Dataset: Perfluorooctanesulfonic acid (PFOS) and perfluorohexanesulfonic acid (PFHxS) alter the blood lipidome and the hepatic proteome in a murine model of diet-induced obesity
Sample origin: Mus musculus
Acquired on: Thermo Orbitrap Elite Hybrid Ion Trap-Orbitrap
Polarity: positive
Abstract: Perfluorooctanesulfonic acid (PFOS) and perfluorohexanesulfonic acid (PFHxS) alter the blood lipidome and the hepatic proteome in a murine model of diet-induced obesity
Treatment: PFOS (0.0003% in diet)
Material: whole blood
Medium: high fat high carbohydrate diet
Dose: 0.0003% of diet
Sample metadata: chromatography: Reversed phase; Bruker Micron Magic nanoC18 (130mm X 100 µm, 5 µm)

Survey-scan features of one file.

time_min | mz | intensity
38.11 | 480.308 | 1.8e3
38.11 | 557.172 | 1.1e3
38.11 | 363.250 | 1.1e3
38.11 | 523.114 | 1.1e3
38.15 | 858.184 | 1.4e3
38.15 | 617.117 | 1.0e3
38.17 | 790.536 | 3.3e3
38.17 | 680.425 | 2.8e3
38.17 | 503.071 | 1.7e3
38.17 | 532.118 | 1.2e3
38.17 | 999.288 | 1.1e3
38.17 | 698.058 | 9.7e2
38.20 | 702.438 | 2.6e3
38.20 | 710.166 | 2.1e3
38.20 | 812.520 | 1.9e3
38.20 | 369.989 | 1.4e3
38.20 | 768.478 | 1.3e3
38.20 | 493.014 | 1.2e3
38.20 | 790.492 | 1.1e3
38.20 | 1115.285 | 1.0e3
38.20 | 1146.325 | 9.3e2
38.24 | 547.057 | 2.7e3
38.24 | 746.464 | 2.0e3
38.24 | 658.913 | 1.9e3
38.24 | 368.991 | 1.9e3
38.24 | 857.184 | 1.5e3
38.24 | 1075.305 | 1.3e3
38.24 | 1078.262 | 1.2e3
38.24 | 766.536 | 1.0e3
38.24 | 443.068 | 9.2e2
38.24 | 1042.266 | 8.4e2
38.24 | 785.652 | 7.9e2
38.30 | 765.154 | 8.5e3
38.30 | 455.120 | 8.3e3
38.30 | 735.571 | 6.5e3
38.30 | 850.249 | 6.1e3
38.30 | 702.211 | 5.8e3
38.30 | 492.052 | 5.4e3
38.30 | 776.230 | 4.5e3
38.30 | 531.117 | 3.6e3
38.30 | 624.040 | 3.2e3
38.30 | 608.987 | 3.2e3
38.30 | 639.087 | 2.7e3
38.30 | 462.948 | 2.6e3
38.30 | 503.148 | 2.4e3
38.30 | 704.209 | 2.4e3
38.30 | 924.268 | 2.2e3
38.30 | 545.114 | 1.6e3
38.30 | 784.166 | 1.6e3
38.30 | 813.683 | 1.3e3
38.30 | 711.126 | 1.2e3
38.30 | 1148.324 | 1.2e3
38.30 | 726.162 | 9.7e2
38.30 | 910.236 | 9.6e2
38.30 | 856.511 | 9.1e2
38.30 | 499.145 | 8.4e2
38.36 | 784.584 | 9.4e3
38.36 | 810.599 | 8.8e3
38.36 | 563.089 | 7.1e3
38.36 | 788.615 | 3.9e3
38.36 | 566.320 | 2.4e3
38.36 | 702.939 | 2.1e3
38.36 | 441.104 | 1.6e3
38.36 | 410.139 | 1.3e3
38.36 | 460.987 | 1.2e3
38.36 | 508.366 | 1.1e3
38.36 | 787.667 | 1.1e3
38.36 | 501.107 | 9.8e2
38.36 | 832.581 | 9.0e2
38.36 | 373.044 | 7.8e2
38.39 | 473.075 | 4.7e3
38.39 | 711.281 | 3.9e3
38.39 | 364.260 | 2.9e3
38.39 | 365.265 | 1.3e3
38.39 | 467.159 | 1.0e3
38.39 | 567.349 | 8.7e2
38.39 | 713.089 | 7.2e2
38.41 | 786.599 | 9.9e3
38.41 | 781.186 | 5.8e3
38.41 | 385.274 | 2.4e3
38.41 | 756.550 | 2.0e3
38.41 | 780.549 | 2.0e3
38.41 | 423.311 | 1.4e3
38.41 | 392.292 | 9.2e2
38.41 | 354.683 | 8.9e2
38.41 | 354.583 | 8.8e2
38.41 | 419.277 | 7.7e2
38.46 | 395.128 | 4.0e3
38.46 | 808.583 | 3.2e3
38.46 | 649.517 | 2.6e3
38.46 | 623.501 | 2.6e3
38.46 | 603.533 | 1.6e3
38.46 | 432.068 | 1.3e3
38.46 | 414.057 | 1.0e3
38.46 | 355.405 | 8.9e2
38.46 | 354.674 | 8.5e2
38.49 | 564.090 | 2.7e3
38.49 | 491.035 | 2.5e3
38.49 | 523.323 | 1.2e3
38.49 | 592.372 | 1.2e3
38.49 | 409.293 | 7.5e2
38.54 | 812.609 | 1.1e3
38.54 | 671.502 | 1.0e3
38.54 | 393.298 | 9.2e2
38.54 | 630.553 | 9.0e2
38.54 | 530.139 | 8.6e2
38.56 | 658.412 | 2.3e3
38.56 | 724.450 | 2.1e3
38.56 | 636.399 | 2.1e3
38.56 | 361.273 | 2.0e3
38.56 | 420.031 | 7.6e2
38.58 | 357.260 | 2.3e3
38.58 | 524.273 | 1.5e3
38.58 | 355.493 | 1.5e3
38.58 | 526.376 | 1.4e3
38.58 | 483.214 | 1.2e3
38.58 | 354.741 | 1.2e3
38.58 | 531.143 | 1.2e3
38.58 | 366.288 | 1.0e3
38.58 | 711.165 | 8.9e2
38.62 | 478.000 | 3.7e3
38.62 | 413.118 | 2.7e3
38.62 | 382.101 | 1.4e3
38.62 | 769.151 | 9.6e2
38.62 | 439.088 | 9.2e2
38.62 | 740.521 | 9.2e2
38.62 | 604.537 | 7.2e2
38.65 | 397.042 | 7.4e3
38.65 | 764.521 | 3.4e3
38.65 | 355.334 | 1.6e3
38.65 | 355.441 | 1.3e3
38.65 | 381.298 | 1.2e3
38.65 | 513.132 | 1.1e3
38.65 | 354.627 | 1.0e3
38.65 | 507.065 | 9.8e2
38.65 | 354.732 | 9.3e2
38.65 | 425.110 | 9.1e2
38.65 | 355.498 | 8.0e2
38.67 | 398.078 | 1.4e3
38.67 | 526.292 | 1.3e3
38.67 | 355.324 | 1.2e3
38.67 | 441.068 | 1.0e3
38.67 | 772.547 | 8.5e2
38.72 | 476.313 | 3.8e3
38.72 | 705.210 | 1.1e3
38.72 | 355.414 | 1.1e3
38.72 | 355.476 | 1.0e3
38.72 | 507.328 | 9.2e2
38.78 | 494.324 | 4.9e3
38.78 | 355.532 | 1.5e3
38.78 | 354.608 | 1.2e3
38.78 | 434.087 | 1.2e3
38.78 | 355.465 | 1.1e3
38.78 | 354.677 | 1.0e3
38.78 | 787.668 | 8.3e2
38.78 | 531.101 | 7.9e2
38.82 | 410.114 | 2.0e3
38.82 | 621.076 | 1.1e3
38.82 | 404.944 | 1.0e3
38.82 | 527.159 | 9.4e2
38.82 | 567.050 | 9.0e2
38.82 | 480.308 | 9.0e2
38.82 | 530.138 | 9.0e2
38.85 | 477.317 | 1.1e3
38.85 | 513.107 | 1.0e3
38.85 | 631.353 | 7.7e2
38.85 | 632.189 | 7.2e2
38.88 | 355.460 | 1.1e3
38.88 | 375.102 | 8.9e2
38.88 | 557.172 | 8.0e2
38.88 | 769.492 | 7.9e2
38.93 | 460.951 | 9.5e3
38.93 | 403.981 | 5.2e3
38.93 | 550.328 | 2.8e3
38.93 | 405.961 | 1.4e3
38.93 | 355.389 | 1.3e3
38.93 | 437.326 | 1.3e3
38.93 | 560.334 | 1.1e3
38.93 | 354.754 | 1.1e3
38.95 | 534.969 | 6.2e3
38.95 | 568.338 | 6.1e3
38.95 | 355.433 | 1.9e3
38.95 | 565.087 | 1.6e3
38.95 | 354.791 | 1.1e3
38.95 | 640.071 | 1.0e3
38.95 | 487.360 | 9.8e2
38.95 | 744.553 | 8.3e2
38.95 | 578.344 | 8.2e2
38.95 | 630.553 | 7.7e2
38.95 | 384.987 | 6.9e2
38.98 | 354.704 | 1.3e3
38.98 | 355.543 | 9.6e2
38.98 | 491.086 | 9.1e2
38.98 | 812.613 | 7.9e2
38.98 | 399.075 | 7.8e2
39.02 | 397.042 | 5.9e3
39.02 | 609.987 | 1.5e3
39.02 | 355.510 | 1.5e3
39.02 | 610.985 | 1.1e3
39.02 | 542.321 | 1.1e3
